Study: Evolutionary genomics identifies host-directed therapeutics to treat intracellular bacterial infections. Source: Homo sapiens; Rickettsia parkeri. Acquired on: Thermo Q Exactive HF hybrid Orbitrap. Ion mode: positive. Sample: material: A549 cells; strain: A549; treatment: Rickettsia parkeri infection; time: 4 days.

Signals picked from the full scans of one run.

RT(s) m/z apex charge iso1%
352 1529.1361 3.3e6 - -
352 1585.1194 1.4e6 - -
352 1580.1632 6.9e6 - -
352 1582.1895 4.2e6 - -
352 1495.0911 4.2e6 1 69
352 1566.1723 1.8e6 - -
352 1483.9328 1.5e6 - -
352 717.4697 8.4e5 - -
353 935.6418 8.0e6 - -
353 1542.1373 4.9e6 1 87
353 1436.1408 3.2e6 1 83
353 855.6582 2.6e6 - -
353 1558.0992 2.7e6 1 125
353 1520.0997 2.3e6 1 124
354 1466.9107 1.1e6 1 114
354 1462.1494 4.7e6 1 106
354 767.3307 1.4e6 - -
355 1564.1710 6.0e6 1 75
355 1562.1193 2.9e6 1 81
355 869.6740 2.4e6 1 72
355 764.5592 2.1e6 - -
355 1497.1016 1.9e6 - -
355 846.6361 1.7e6 - -
355 715.5470 1.5e6 - -
355 1556.1950 9.1e6 1 102
355 603.5346 7.6e6 1 44
355 657.5820 2.8e6 1 52
355 917.6102 2.1e6 1 72
355 1566.2104 4.1e6 1 95
355 936.6437 2.6e6 - -
356 1507.1869 4.9e6 1 62
356 744.2070 2.0e6 - -
356 744.9556 1.9e6 - -
357 799.6325 5.3e6 - -
357 721.6892 3.7e6 - -
357 745.7428 2.0e6 - -
357 1519.1895 5.0e6 - -
357 1463.0822 3.8e6 - -
357 719.4794 3.3e6 1 72
357 1496.1883 3.1e6 - -
357 1480.1609 1.8e6 1 123
358 1534.2053 4.9e6 - -
358 1438.1231 4.3e6 1 103
358 720.9399 3.9e6 1 48
358 1545.2050 3.9e6 - -
358 1263.8285 3.2e6 1 109
358 742.5723 2.9e6 - -
358 1538.1666 4.3e6 - -
358 720.9525 3.1e6 - -
358 720.2461 2.9e6 - -
358 624.6408 2.3e6 - -
358 638.6556 2.1e6 - -
358 720.2207 2.3e6 - -
358 520.5090 1.4e6 - -
359 805.5770 3.0e6 - -
359 1535.2069 2.1e6 - -
359 1446.1288 1.0e7 1 82
359 1445.0739 2.2e6 - -
360 540.5357 4.0e6 - -
360 1539.1541 3.1e6 - -
360 779.5684 2.3e6 - -
360 763.6008 2.5e6 - -
360 1514.1539 4.5e6 1 93
360 1454.0840 4.4e6 - -
360 1383.0357 2.7e6 1 102
360 715.5478 1.8e6 - -
360 363.2893 1.5e6 - -
361 1496.1231 5.2e6 1 110
361 1520.1055 2.1e6 1 119
361 1522.1474 8.1e6 1 126
361 1502.0919 3.9e6 1 70
361 1548.2181 3.9e6 - -
361 1538.1510 3.7e6 - -
361 708.5118 2.7e6 - -
361 803.6256 2.3e6 - -
361 770.6486 2.2e6 - -
361 327.0780 2.0e6 - -
361 486.2987 1.4e6 - -
362 1452.0791 8.8e6 1 115
362 1470.0908 7.8e6 1 87
362 736.5440 3.8e6 - -
362 804.6608 3.0e6 - -
362 847.7263 2.8e6 - -
362 1342.9269 1.0e7 1 80
362 745.4345 5.4e6 - -
362 1478.0932 4.8e6 1 84
362 585.5249 4.1e6 - -
362 747.9871 3.1e6 - -
362 723.5097 1.6e6 - -
362 373.2963 1.5e6 - -
363 1475.1527 7.0e6 1 28
363 747.7583 5.3e6 - -
363 1565.1726 1.9e6 - -
363 747.9249 1.7e6 - -
363 373.0454 1.6e6 - -
363 802.6213 1.0e7 - -
363 846.6384 2.6e6 - -
363 737.5474 2.4e6 - -
363 666.4651 2.3e6 - -
363 301.7955 6.6e6 - -
363 746.2495 5.2e6 1 42
363 1493.0968 2.0e6 - -
364 1547.2299 6.4e6 - -
364 746.9915 5.0e6 - -
364 1435.0655 1.9e6 - -
364 817.5799 1.5e6 - -
364 1503.1628 2.6e6 - -
364 714.5433 3.7e6 1 63
364 934.6387 2.6e6 - -
364 392.2277 1.3e6 - -
365 827.6680 5.0e6 1 61
365 830.5895 1.7e6 - -
365 552.5359 1.3e6 - -
366 782.5686 6.1e6 1 49
366 772.2529 1.8e6 - -
366 706.5373 1.6e6 1 64
366 859.7257 1.2e6 - -
366 1567.2017 3.2e6 - -
366 540.5350 3.0e6 1 51
366 1522.2344 2.5e6 - -
366 1549.1740 1.8e6 - -
367 810.6366 9.3e6 1 54
367 676.5276 6.5e6 1 44
367 773.0196 3.1e6 1 52
367 873.7420 2.2e6 - -
367 831.6775 1.7e6 - -
367 771.3854 1.6e6 - -
367 802.6566 1.5e6 - -
367 1504.1992 1.2e6 - -
367 716.5552 7.6e5 - -
367 820.5832 3.1e6 1 56
367 772.2199 2.7e6 3 131
367 773.8446 1.9e6 - -
367 914.6637 1.9e6 - -
367 818.6038 1.6e6 - -
367 1592.2245 1.6e6 - -
367 1554.2083 1.5e6 1 104
367 809.6247 1.9e6 - -
367 1530.2117 1.9e6 - -
367 915.6665 1.8e6 - -
367 1529.1782 1.6e6 - -
367 1594.2437 1.5e6 - -
367 910.6376 1.0e6 - -
368 780.5836 3.1e6 1 40
368 1446.0893 2.4e6 1 81
368 520.5089 2.0e6 - -
368 725.5302 9.6e5 - -
368 830.6743 2.8e6 - -
368 1506.2056 2.0e6 1 115
368 348.2016 1.1e6 - -
369 1448.1443 9.8e6 1 89
369 1584.2301 8.8e6 1 76
369 719.5767 1.4e6 - -
369 364.2608 1.3e6 - -
369 1505.2047 1.3e6 - -
369 1501.1727 4.3e6 1 77
369 803.6631 2.0e6 - -
369 888.6483 1.8e6 - -
369 724.5260 1.7e6 - -
369 1486.1461 1.6e6 - -
369 1583.2128 1.4e6 - -
369 805.6634 1.3e6 - -
369 808.6219 3.5e6 - -
369 1546.1266 1.0e6 - -
370 658.5407 7.9e6 1 47
370 561.5241 6.9e6 1 41
370 480.3084 2.2e6 - -
370 862.6316 1.6e6 - -
370 1553.1854 1.0e6 - -
370 462.2978 2.8e6 - -
370 1434.0936 2.2e6 1 105
370 1591.1901 2.0e6 1 45
370 774.5426 1.5e6 - -
371 740.5589 9.5e6 - -
371 1564.1676 6.7e6 1 101
371 1430.0943 6.3e6 1 79
371 847.6403 5.1e6 - -
371 1522.1208 4.4e6 - -
371 611.5395 3.8e6 - -
371 1484.1105 3.1e6 1 73
371 870.6699 1.6e6 - -
371 591.5351 1.3e6 - -
371 752.9334 1.2e6 - -
371 678.5440 2.6e6 1 52
371 484.2823 1.8e6 - -
371 1548.1549 1.3e6 - -
371 1582.1991 1.2e6 - -
372 1575.2130 4.1e6 - -
372 1473.1118 3.4e6 - -
372 608.5253 2.9e6 1 54
372 339.2893 2.5e6 - -
372 1590.1850 1.9e6 - -
372 361.2735 9.9e5 - -
372 660.5478 9.7e5 - -
372 1460.1110 9.4e5 - -
372 846.6368 9.3e6 - -
372 1464.1370 7.7e6 1 98
372 1508.2099 3.2e6 1 126
372 612.5436 2.4e6 - -
372 1538.2098 1.7e6 - -
